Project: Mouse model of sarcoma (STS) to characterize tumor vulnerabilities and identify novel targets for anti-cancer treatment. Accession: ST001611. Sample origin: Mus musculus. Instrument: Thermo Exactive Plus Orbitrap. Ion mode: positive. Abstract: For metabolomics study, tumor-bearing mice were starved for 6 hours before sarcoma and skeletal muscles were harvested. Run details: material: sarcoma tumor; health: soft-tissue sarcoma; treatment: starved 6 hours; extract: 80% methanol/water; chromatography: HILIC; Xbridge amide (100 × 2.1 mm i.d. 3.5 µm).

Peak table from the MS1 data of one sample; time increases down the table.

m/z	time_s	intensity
269.018	563	3.0e5
476.934	563	2.4e5
602.923	563	2.3e5
521.930	563	2.2e5
200.041	563	2.2e5
668.895	563	2.2e5
603.932	563	1.9e5
439.926	563	1.6e5
622.952	563	1.5e5
750.898	563	1.3e5
580.955	563	1.3e5
308.909	563	1.2e5
492.909	563	1.1e5
541.898	563	1.0e5
574.912	563	9.8e4
693.922	563	9.4e4
551.453	563	8.8e4
646.913	563	8.5e4
463.887	563	8.0e4
542.926	563	7.7e4
803.005	563	7.5e4
123.003	563	7.4e4
368.946	563	7.4e4
466.981	563	7.0e4
738.917	563	6.9e4
305.002	563	6.8e4
633.455	563	6.6e4
450.949	563	6.6e4
560.983	563	6.4e4
626.884	563	6.3e4
318.937	563	6.0e4
364.048	563	6.0e4
559.438	563	5.9e4
519.982	563	5.0e4
73.239	563	4.4e4
329.007	564	3.9e5
187.005	564	2.4e5
104.998	564	1.1e5
270.978	564	1.0e5
410.905	564	8.2e4
460.925	564	8.1e4
656.914	564	7.0e4
176.041	564	6.3e4
564.910	564	5.4e4
438.917	565	3.4e5
128.959	565	3.1e5
356.914	565	3.1e5
128.958	565	2.6e5
422.886	565	2.5e5
504.889	565	2.1e5
352.969	565	9.2e4
400.904	565	7.4e4
128.962	565	6.6e4
105.003	565	4.3e4
78.956	566	4.6e5
286.996	566	1.5e5
207.973	566	1.0e5
216.015	566	7.6e4
185.991	566	7.3e4
462.878	566	6.4e4
544.881	566	5.6e4
136.048	566	5.3e4
528.851	566	5.3e4
124.938	566	5.1e4
348.870	566	5.0e4
236.934	566	4.1e4
193.132	566	3.2e4
302.975	567	1.9e5
226.905	567	1.9e5
380.875	567	1.0e5
270.965	567	5.1e4
310.958	567	5.1e4
128.938	567	4.8e4
144.922	567	4.5e4
128.970	567	4.3e4
144.934	567	4.2e4
128.963	567	3.8e4
490.942	567	3.6e4
222.005	567	3.0e4
180.979	568	3.0e5
186.912	568	3.0e5
340.883	568	2.4e5
178.059	568	1.9e5
204.994	568	1.9e5
318.900	568	9.5e4
165.001	568	8.2e4
286.944	568	8.0e4
246.181	568	7.5e4
371.037	568	7.2e4
208.939	568	7.1e4
266.898	568	6.4e4
288.993	568	6.0e4
296.919	568	5.6e4
438.859	568	5.1e4
372.888	568	5.0e4
252.929	568	5.0e4
263.112	568	4.4e4
212.963	568	4.2e4
235.921	568	4.1e4
454.834	568	3.8e4
210.935	568	3.0e4
326.935	568	2.6e4
206.028	568	2.6e4
334.875	568	2.5e4
222.023	568	2.3e4
220.971	570	2.1e5
446.847	570	1.2e5
356.857	570	7.3e4
164.009	570	6.2e4
188.962	570	5.7e4
157.084	570	4.4e4
462.821	570	4.4e4
228.955	570	4.4e4
244.933	570	4.4e4
393.018	570	4.0e4
242.879	570	3.6e4
486.840	570	3.2e4
228.037	570	3.2e4
332.869	570	3.1e4
226.116	570	3.0e4
138.920	570	2.8e4
144.922	570	2.8e4
122.991	570	2.7e4
304.970	570	2.5e4
204.940	571	9.9e4
202.886	571	5.4e4
255.098	571	5.3e4
112.082	571	4.7e4
299.209	571	4.5e4
129.052	571	4.4e4
173.079	571	3.9e4
286.034	571	3.4e4
232.141	571	3.3e4
162.983	571	2.8e4
246.982	571	2.7e4
252.891	571	2.5e4
164.017	571	2.3e4
172.035	571	2.2e4
198.989	572	1.1e5
302.208	572	1.1e5
204.135	572	5.7e4
396.849	572	3.9e4
217.105	572	3.8e4
158.922	572	3.6e4
194.033	572	3.5e4
122.071	572	3.0e4
145.109	572	2.3e4
186.944	573	3.4e4
112.091	575	1.3e5
138.968	575	9.1e4
265.112	575	8.6e4
183.012	575	8.1e4
206.056	575	5.9e4
120.102	575	4.4e4
202.922	575	4.1e4
84.064	575	2.9e4
112.094	575	2.4e4
134.069	576	1.1e5
283.020	576	5.4e4
266.866	576	5.3e4
162.929	576	4.7e4
141.001	576	3.5e4
347.229	576	2.9e4
236.945	576	2.4e4
200.894	576	2.4e4
268.894	576	2.3e4
112.101	576	2.3e4
306.859	577	2.9e4
95.056	577	2.5e4
372.831	577	2.3e4
99.092	579	5.3e4
95.057	579	5.0e4
227.114	579	3.9e4
284.197	579	3.6e4
558.427	579	2.4e4
130.098	580	2.6e5
126.022	580	2.0e5
113.084	580	1.8e5
349.055	580	1.1e5
160.134	580	8.1e4
137.046	580	7.9e4
96.058	580	5.4e4
127.098	580	4.9e4
428.037	580	4.3e4
194.139	580	3.1e4
127.039	580	3.0e4
243.027	580	2.9e4
285.089	580	2.6e4
222.170	582	2.3e5
98.984	582	1.1e5
142.027	582	8.6e4
162.113	582	7.0e4
70.065	582	4.2e4
627.202	583	3.6e4
176.876	583	2.5e4
123.055	586	3.9e5
247.166	586	1.9e5
136.931	587	2.7e4
266.160	593	3.4e4
170.093	601	2.9e5
